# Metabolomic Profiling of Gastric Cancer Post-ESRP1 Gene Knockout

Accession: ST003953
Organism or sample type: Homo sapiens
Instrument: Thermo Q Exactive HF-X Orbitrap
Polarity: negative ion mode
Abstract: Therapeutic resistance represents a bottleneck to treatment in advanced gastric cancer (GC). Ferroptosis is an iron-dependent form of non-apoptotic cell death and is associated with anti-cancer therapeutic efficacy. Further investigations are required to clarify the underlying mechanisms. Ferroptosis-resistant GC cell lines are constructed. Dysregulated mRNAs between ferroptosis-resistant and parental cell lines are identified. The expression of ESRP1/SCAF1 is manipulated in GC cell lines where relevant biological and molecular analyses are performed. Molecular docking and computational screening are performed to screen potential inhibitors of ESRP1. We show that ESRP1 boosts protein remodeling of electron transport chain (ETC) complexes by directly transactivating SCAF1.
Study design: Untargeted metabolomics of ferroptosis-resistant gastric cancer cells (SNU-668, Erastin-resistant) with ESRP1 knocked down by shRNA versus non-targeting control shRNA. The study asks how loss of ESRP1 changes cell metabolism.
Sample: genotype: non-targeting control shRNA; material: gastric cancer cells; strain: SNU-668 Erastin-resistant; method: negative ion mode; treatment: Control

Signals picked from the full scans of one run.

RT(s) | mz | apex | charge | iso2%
141 | 80.9737 | 1.2e6 | - | -
141 | 218.9818 | 2.9e5 | - | -
142 | 130.0863 | 1.7e6 | - | -
143 | 91.0184 | 6.5e5 | - | -
143 | 417.1621 | 8.6e5 | - | -
143 | 103.0390 | 7.4e5 | - | -
143 | 119.0339 | 3.4e5 | - | -
144 | 90.0269 | 1.2e6 | - | -
145 | 111.0189 | 1.6e6 | - | -
145 | 78.9579 | 1.0e6 | - | -
145 | 89.0392 | 6.3e5 | - | -
149 | 190.9277 | 5.7e5 | - | -
150 | 130.0863 | 1.8e6 | - | -
150 | 203.0042 | 7.8e5 | - | -
150 | 128.0343 | 1.4e6 | - | -
150 | 245.1140 | 6.8e5 | - | -
150 | 91.0181 | 6.1e5 | - | -
150 | 156.9984 | 5.0e5 | - | -
150 | 90.9862 | 6.1e5 | - | -
151 | 80.9738 | 1.1e6 | - | -
154 | 90.9859 | 5.8e5 | - | -
155 | 235.9257 | 5.5e5 | - | -
155 | 130.0867 | 1.5e6 | - | -
158 | 207.9306 | 8.5e5 | - | -
158 | 174.9553 | 1.6e6 | - | -
159 | 148.9488 | 3.4e6 | - | -
159 | 130.0863 | 1.6e6 | - | -
159 | 80.9737 | 1.0e6 | - | -
159 | 89.0070 | 5.0e5 | - | -
160 | 164.9264 | 7.3e5 | - | -
160 | 130.0863 | 1.6e6 | - | -
160 | 223.8483 | 4.4e5 | - | -
161 | 201.1238 | 2.9e5 | - | -
161 | 90.9869 | 6.6e5 | - | -
163 | 130.9826 | 8.8e5 | - | -
163 | 89.0383 | 5.2e5 | - | -
163 | 486.0539 | 3.3e5 | 2 | -
163 | 650.0881 | 3.0e5 | - | -
164 | 80.9737 | 1.1e6 | - | -
164 | 630.5769 | 5.6e5 | 2 | -
164 | 345.1774 | 4.0e5 | - | -
164 | 478.0565 | 2.9e5 | - | -
164 | 187.1081 | 9.0e5 | - | -
165 | 89.0393 | 5.1e5 | - | -
165 | 642.0910 | 3.5e5 | - | -
165 | 221.8512 | 5.3e5 | - | -
166 | 130.0863 | 1.8e6 | - | -
166 | 80.9737 | 1.1e6 | - | -
166 | 662.0942 | 4.3e5 | 2 | -
166 | 642.5841 | 4.1e5 | 2 | -
166 | 92.9269 | 1.2e6 | - | -
166 | 509.5729 | 3.9e5 | - | -
166 | 489.5701 | 3.3e5 | - | -
167 | 654.0969 | 4.0e5 | 2 | -
167 | 650.5814 | 2.9e5 | 2 | -
167 | 501.5759 | 3.0e5 | 2 | -
167 | 316.1509 | 5.5e5 | - | -
167 | 426.5596 | 4.0e5 | 2 | -
168 | 438.0729 | 5.9e5 | - | -
168 | 91.0179 | 5.9e5 | - | -
168 | 89.0385 | 4.9e5 | - | -
168 | 80.9737 | 1.1e6 | - | -
169 | 579.0799 | 6.7e5 | - | -
169 | 590.5939 | 4.9e5 | - | -
169 | 878.9082 | 4.0e5 | 2 | -
169 | 357.0887 | 1.5e6 | 1 | 5
169 | 80.9738 | 1.2e6 | - | -
169 | 276.0617 | 3.6e5 | - | -
169 | 221.0927 | 1.4e6 | 1 | -
169 | 579.5761 | 3.4e5 | - | -
170 | 146.0813 | 4.1e5 | - | -
170 | 130.0863 | 2.2e6 | - | -
170 | 227.1033 | 1.8e6 | 1 | -
170 | 102.9557 | 1.2e6 | - | -
170 | 254.0798 | 5.2e5 | 1 | 34
171 | 267.0961 | 7.6e5 | 1 | -
171 | 246.1173 | 5.0e5 | - | -
171 | 591.0886 | 3.5e5 | - | -
171 | 286.0906 | 2.9e5 | - | -
171 | 676.2686 | 3.1e5 | 1 | -
172 | 344.1822 | 4.0e5 | - | -
172 | 599.0832 | 3.1e5 | 2 | -
173 | 92.9269 | 1.2e6 | - | -
173 | 102.9557 | 1.3e6 | - | -
174 | 259.1298 | 7.4e5 | 1 | -
175 | 273.1091 | 1.5e6 | 1 | -
175 | 178.9770 | 9.3e5 | - | -
175 | 203.8438 | 3.3e5 | - | -
175 | 128.0343 | 1.2e6 | - | -
175 | 130.9826 | 9.7e5 | - | -
176 | 130.0867 | 1.5e6 | - | -
176 | 197.9017 | 4.6e5 | - | -
176 | 96.9685 | 2.6e6 | - | -
176 | 80.9738 | 1.3e6 | - | -
177 | 392.1571 | 5.1e5 | 1 | -
177 | 219.8449 | 4.2e5 | - | -
177 | 345.1774 | 5.6e5 | 1 | -
177 | 92.9269 | 1.3e6 | - | -
177 | 259.8160 | 8.3e5 | - | -
177 | 315.1672 | 8.0e5 | - | -
177 | 450.1623 | 4.5e5 | - | -
177 | 96.9685 | 2.4e6 | - | -
177 | 80.9737 | 1.3e6 | - | -
177 | 116.0706 | 6.1e5 | - | -
177 | 187.8728 | 5.6e5 | - | -
177 | 488.6971 | 2.8e5 | 2 | -
178 | 89.0394 | 4.3e5 | - | -
178 | 91.0190 | 6.4e5 | - | -
178 | 686.1405 | 2.8e6 | 1 | 10
178 | 359.1568 | 3.5e5 | 1 | -
178 | 221.8420 | 3.1e5 | - | -
179 | 149.0268 | 1.2e6 | - | -
179 | 96.9685 | 2.3e6 | - | -
179 | 117.0546 | 4.2e5 | - | -
179 | 176.0379 | 2.8e5 | - | -
180 | 334.1405 | 3.7e5 | - | -
181 | 92.9269 | 1.4e6 | - | -
181 | 80.9737 | 1.3e6 | - | -
181 | 177.8440 | 4.5e5 | - | -
181 | 382.5498 | 2.5e6 | - | -
181 | 96.9685 | 2.3e6 | - | -
181 | 217.8650 | 9.4e5 | - | -
182 | 80.9737 | 1.5e6 | - | -
182 | 91.0182 | 7.1e5 | - | -
182 | 90.9874 | 5.1e5 | - | -
182 | 244.1299 | 2.0e6 | - | -
182 | 134.8936 | 9.3e5 | - | -
183 | 96.9685 | 2.2e6 | - | -
183 | 227.1396 | 3.0e5 | - | -
184 | 215.8680 | 1.5e6 | - | -
184 | 122.8931 | 6.4e5 | - | -
184 | 189.8699 | 3.7e5 | - | -
184 | 102.9557 | 1.4e6 | - | -
184 | 120.9538 | 6.6e5 | - | -
185 | 122.9510 | 3.4e5 | - | -
185 | 180.8989 | 2.9e5 | - | -
185 | 179.8410 | 4.3e5 | - | -
185 | 458.1786 | 3.0e5 | 1 | -
185 | 255.8219 | 2.3e6 | - | -
185 | 274.9561 | 3.0e5 | - | -
186 | 382.0998 | 2.1e6 | 1 | -
186 | 225.8968 | 4.3e5 | - | -
186 | 383.0513 | 6.8e5 | - | -
186 | 371.1929 | 4.2e5 | - | -
186 | 92.9269 | 1.6e6 | - | -
186 | 226.9655 | 7.5e5 | - | -
187 | 332.1460 | 3.4e5 | - | -
187 | 209.8332 | 1.4e6 | - | -
187 | 96.9685 | 2.1e6 | - | -
187 | 159.9782 | 1.3e6 | - | -
187 | 114.9875 | 3.2e5 | - | -
187 | 218.9339 | 3.0e5 | - | -
187 | 80.9737 | 1.6e6 | - | -
187 | 102.9557 | 1.4e6 | - | -
188 | 149.9495 | 7.5e5 | - | -
188 | 279.9199 | 3.0e5 | - | -
188 | 169.8333 | 2.8e5 | - | -
188 | 257.8189 | 2.2e6 | - | -
188 | 264.9271 | 5.2e5 | - | -
188 | 145.0497 | 5.2e5 | - | -
188 | 163.8965 | 4.3e5 | - | -
188 | 157.9073 | 3.7e5 | - | -
189 | 415.2305 | 2.2e6 | 1 | -
189 | 139.9208 | 3.7e5 | - | -
189 | 120.9538 | 7.5e5 | - | -
189 | 278.1144 | 6.0e5 | - | -
189 | 192.9753 | 5.6e5 | - | -
189 | 182.9293 | 2.9e5 | - | -
189 | 140.9171 | 1.9e6 | 1 | -
189 | 252.9010 | 6.8e5 | 1 | 96
189 | 298.1405 | 3.1e5 | - | -
190 | 92.9269 | 1.7e6 | - | -
190 | 160.9752 | 1.6e6 | - | -
190 | 272.9588 | 9.6e5 | - | -
190 | 138.9200 | 2.6e6 | - | -
190 | 80.9737 | 1.6e6 | - | -
190 | 130.9826 | 1.0e6 | - | -
190 | 130.8882 | 6.4e5 | 1 | -
190 | 128.8911 | 6.0e5 | - | -
190 | 155.9102 | 5.1e5 | - | -
190 | 262.9299 | 8.9e5 | 1 | -
190 | 216.9366 | 6.2e5 | - | -
190 | 175.9679 | 5.8e5 | - | -
190 | 152.9434 | 3.3e5 | - | -
190 | 110.9250 | 6.2e5 | - | -
190 | 142.9143 | 5.0e5 | - | -
190 | 167.9363 | 3.0e5 | - | -
191 | 165.9390 | 5.8e5 | - | -
191 | 171.0113 | 5.7e5 | - | -
191 | 747.3536 | 6.5e5 | 1 | -
191 | 392.1571 | 4.6e5 | 1 | -
191 | 112.9221 | 3.6e5 | - | -
191 | 165.8365 | 9.5e5 | - | -
191 | 221.0927 | 3.9e5 | - | -
192 | 92.9269 | 1.9e6 | - | -
192 | 336.1199 | 7.2e5 | 1 | -
192 | 163.8394 | 1.1e6 | - | -
193 | 335.1358 | 7.0e5 | 1 | -
193 | 261.0410 | 1.7e6 | 1 | 30
193 | 465.1176 | 9.2e5 | 1 | 48
193 | 249.0878 | 4.7e5 | - | -
193 | 317.0625 | 2.7e6 | 1 | 14
193 | 307.0339 | 2.0e6 | 1 | 42
193 | 116.0495 | 2.0e6 | - | -
193 | 96.9685 | 2.0e6 | - | -
193 | 271.0699 | 1.7e6 | 1 | -
193 | 297.0050 | 1.1e6 | 1 | 83
193 | 142.0653 | 6.6e5 | - | -
193 | 363.9239 | 6.0e5 | - | -
193 | 365.9205 | 5.6e5 | - | -
193 | 475.1463 | 5.0e5 | 1 | -
193 | 407.1719 | 3.9e5 | - | -
194 | 429.1535 | 3.9e5 | - | -
194 | 331.9532 | 3.0e5 | - | -
194 | 356.1823 | 2.9e5 | - | -
194 | 92.9269 | 2.1e6 | - | -
194 | 239.0590 | 8.6e5 | - | -
194 | 277.0149 | 3.9e5 | - | -
194 | 241.0559 | 3.1e5 | - | -
194 | 128.0343 | 1.2e6 | - | -
194 | 111.0189 | 1.7e6 | - | -
194 | 460.0680 | 1.2e6 | 1 | 81
194 | 470.0964 | 6.3e5 | 1 | -
195 | 227.1033 | 2.0e6 | 1 | -
195 | 259.0756 | 4.9e5 | - | -
195 | 373.1723 | 4.7e5 | - | -
195 | 281.0357 | 3.7e5 | - | -
195 | 199.0294 | 3.2e5 | - | -
195 | 119.9459 | 1.4e6 | - | -
195 | 331.0603 | 8.1e5 | - | -
195 | 367.0366 | 7.0e5 | - | -
195 | 160.9346 | 4.9e5 | - | -
195 | 319.0964 | 3.4e5 | - | -
195 | 424.1040 | 3.0e5 | - | -
195 | 136.8906 | 9.9e5 | - | -
195 | 517.2253 | 3.4e5 | - | -
195 | 409.0054 | 3.1e5 | - | -
196 | 151.0252 | 1.7e6 | - | -
196 | 128.0343 | 1.3e6 | - | -
196 | 279.0387 | 1.0e6 | - | -
196 | 117.9276 | 6.4e5 | - | -
196 | 199.0294 | 5.9e5 | - | -
196 | 302.1353 | 3.7e5 | - | -
196 | 100.9325 | 2.9e5 | - | -
196 | 255.9911 | 3.2e6 | 1 | -
196 | 244.0378 | 1.6e6 | 1 | 30
196 | 618.0808 | 1.1e6 | 1 | -
196 | 200.0803 | 6.7e5 | - | -
196 | 469.0405 | 5.6e5 | - | -
196 | 89.0386 | 4.8e5 | - | -
196 | 525.0022 | 4.7e5 | - | -
196 | 322.8972 | 3.5e5 | - | -
196 | 623.1306 | 3.5e5 | 1 | 84
196 | 283.0100 | 3.3e5 | - | -
196 | 481.0242 | 3.1e5 | - | -
196 | 174.0400 | 3.0e5 | - | -
196 | 132.9224 | 3.0e5 | - | -
197 | 162.0552 | 3.5e6 | 1 | -
197 | 455.0180 | 3.3e6 | 1 | 110
197 | 234.0089 | 3.2e6 | 1 | 64
197 | 134.8936 | 3.0e6 | - | -
197 | 465.0465 | 2.8e6 | 1 | 75
197 | 323.9051 | 1.5e6 | - | -
197 | 419.0540 | 1.4e6 | 1 | 53
197 | 325.9021 | 1.3e6 | - | -
197 | 620.0779 | 1.3e6 | 1 | 42
197 | 328.9003 | 1.0e6 | - | -
197 | 397.0719 | 7.8e5 | 1 | 71
197 | 328.1875 | 5.4e5 | - | -
197 | 271.9651 | 5.1e5 | - | -
197 | 280.9549 | 4.0e5 | - | -
197 | 125.0154 | 3.4e5 | - | -
197 | 488.9661 | 2.8e5 | - | -
197 | 130.0863 | 1.8e6 | - | -
197 | 459.0119 | 1.5e6 | 1 | 17
197 | 326.9031 | 1.3e6 | - | -
197 | 226.0306 | 1.3e6 | - | -
197 | 148.0428 | 1.3e6 | - | -
197 | 142.0500 | 1.2e6 | 1 | -
197 | 346.1615 | 7.4e5 | - | -
197 | 135.8938 | 4.0e5 | - | -
197 | 317.9613 | 3.8e5 | - | -
197 | 330.8974 | 3.7e5 | - | -
197 | 359.8769 | 3.1e5 | - | -
197 | 303.9810 | 2.6e6 | - | -
197 | 314.0099 | 1.8e6 | 1 | -
197 | 281.9938 | 4.8e5 | - | -
197 | 523.0048 | 4.5e5 | - | -
197 | 228.0276 | 4.2e5 | - | -
197 | 257.9881 | 1.9e6 | 1 | 16
197 | 146.9650 | 1.6e6 | - | -
197 | 313.0149 | 8.4e5 | 1 | 43
197 | 253.0496 | 6.6e5 | - | -
197 | 248.0126 | 5.4e5 | - | -
198 | 327.8988 | 4.6e5 | - | -
198 | 327.9903 | 4.5e5 | - | -
198 | 324.8942 | 3.4e5 | - | -
198 | 238.0030 | 3.4e5 | - | -
198 | 316.1509 | 6.7e5 | - | -
198 | 87.0076 | 6.4e5 | - | -
198 | 122.8931 | 8.6e5 | - | -
198 | 330.1667 | 6.7e5 | - | -
198 | 329.0030 | 4.5e5 | - | -
198 | 301.9840 | 3.3e6 | 1 | -
198 | 360.8709 | 2.7e6 | 1 | -
198 | 181.0498 | 1.3e6 | 1 | -
199 | 279.0984 | 3.1e6 | 1 | -
199 | 358.8739 | 2.0e6 | - | -
199 | 261.0878 | 1.0e6 | 1 | -
199 | 295.9493 | 8.8e5 | 1 | -
199 | 305.9782 | 7.0e5 | 1 | -
199 | 369.9711 | 5.2e5 | - | -
199 | 320.9710 | 3.8e5 | - | -
199 | 168.8354 | 3.3e5 | - | -
199 | 80.9738 | 1.7e6 | - | -
199 | 333.0912 | 4.5e5 | - | -
199 | 89.0085 | 4.1e5 | - | -
199 | 96.9685 | 1.8e6 | - | -
199 | 278.1143 | 7.2e5 | 1 | -
199 | 301.0803 | 4.0e5 | - | -
200 | 332.0586 | 2.1e6 | 1 | 38
200 | 362.8679 | 1.3e6 | - | -
200 | 134.0462 | 6.9e5 | - | -
200 | 342.0870 | 5.3e5 | - | -
200 | 359.1391 | 5.2e5 | - | -
200 | 393.1410 | 4.1e5 | - | -
200 | 108.9009 | 3.8e5 | - | -
200 | 364.8647 | 3.2e5 | - | -
200 | 293.9524 | 2.3e6 | - | -
200 | 304.9833 | 5.1e5 | - | -
200 | 495.1723 | 4.1e5 | 1 | -
200 | 379.9999 | 3.0e5 | - | -
200 | 291.9553 | 1.9e6 | - | -
200 | 158.0814 | 1.0e6 | 1 | -
200 | 80.9737 | 1.6e6 | - | -
200 | 387.1880 | 6.2e5 | - | -
200 | 371.9680 | 3.9e5 | - | -
200 | 294.9538 | 4.2e5 | - | -
201 | 263.1344 | 6.4e5 | - | -
201 | 415.9640 | 2.9e5 | 1 | -
201 | 92.9269 | 2.0e6 | - | -
201 | 292.9571 | 3.6e5 | - | -
202 | 318.9740 | 4.5e5 | - | -
202 | 259.1120 | 4.4e5 | - | -
202 | 374.1564 | 7.0e5 | 1 | -
202 | 261.1373 | 1.8e6 | - | -
203 | 96.9685 | 1.7e6 | - | -
203 | 80.9737 | 2.0e6 | - | -
203 | 271.1662 | 8.9e5 | - | -
203 | 291.0985 | 2.9e5 | - | -
203 | 288.1563 | 4.5e5 | - | -
203 | 192.9753 | 3.2e5 | - | -
203 | 262.1407 | 3.1e5 | - | -
204 | 102.9557 | 1.6e6 | - | -
204 | 213.8887 | 3.4e5 | - | -
204 | 366.1301 | 4.3e5 | 1 | -
205 | 111.0189 | 1.5e6 | 1 | -
205 | 92.9269 | 2.4e6 | - | -
205 | 197.9017 | 3.8e5 | - | -
206 | 134.8936 | 2.1e6 | - | -
206 | 144.9225 | 4.0e5 | - | -
206 | 80.9737 | 2.0e6 | - | -
206 | 82.9708 | 8.8e5 | - | -
206 | 297.0659 | 6.4e5 | - | -
206 | 229.1553 | 5.6e5 | - | -
207 | 388.1720 | 1.0e6 | 1 | -
207 | 398.2036 | 4.8e5 | 1 | -
208 | 267.0807 | 1.2e6 | 1 | -
208 | 92.9269 | 2.3e6 | - | -
208 | 96.9590 | 2.9e6 | - | -
208 | 167.8332 | 3.4e5 | - | -
209 | 410.1560 | 7.5e5 | 1 | -
209 | 360.1773 | 5.2e5 | - | -
209 | 207.9306 | 4.7e5 | - | -
209 | 96.9685 | 1.6e6 | - | -
210 | 96.9590 | 2.6e6 | - | -
210 | 129.0547 | 1.4e6 | - | -
210 | 414.1987 | 4.7e5 | - | -
210 | 96.9685 | 1.5e6 | - | -
211 | 401.2034 | 3.2e5 | - | -
211 | 350.1353 | 2.9e5 | - | -
211 | 784.1489 | 1.0e6 | 1 | -
212 | 80.9737 | 2.2e6 | - | -
212 | 259.1297 | 5.4e5 | - | -
212 | 225.8968 | 3.5e5 | - | -
212 | 129.0547 | 2.2e6 | - | -
212 | 220.0644 | 1.8e6 | 1 | 6
212 | 284.1613 | 4.8e5 | - | -
212 | 221.8420 | 3.0e5 | - | -
213 | 985.4925 | 2.9e5 | - | -
213 | 102.9557 | 2.0e6 | - | -
214 | 277.1225 | 6.1e5 | - | -
214 | 213.0221 | 3.4e5 | - | -
214 | 92.9269 | 2.6e6 | - | -
214 | 80.9737 | 2.1e6 | - | -
214 | 96.9685 | 1.7e6 | - | -
214 | 313.0992 | 4.5e5 | - | -
214 | 96.9590 | 2.6e6 | - | -
214 | 342.1667 | 5.0e5 | 1 | -
215 | 638.3509 | 2.9e5 | - | -
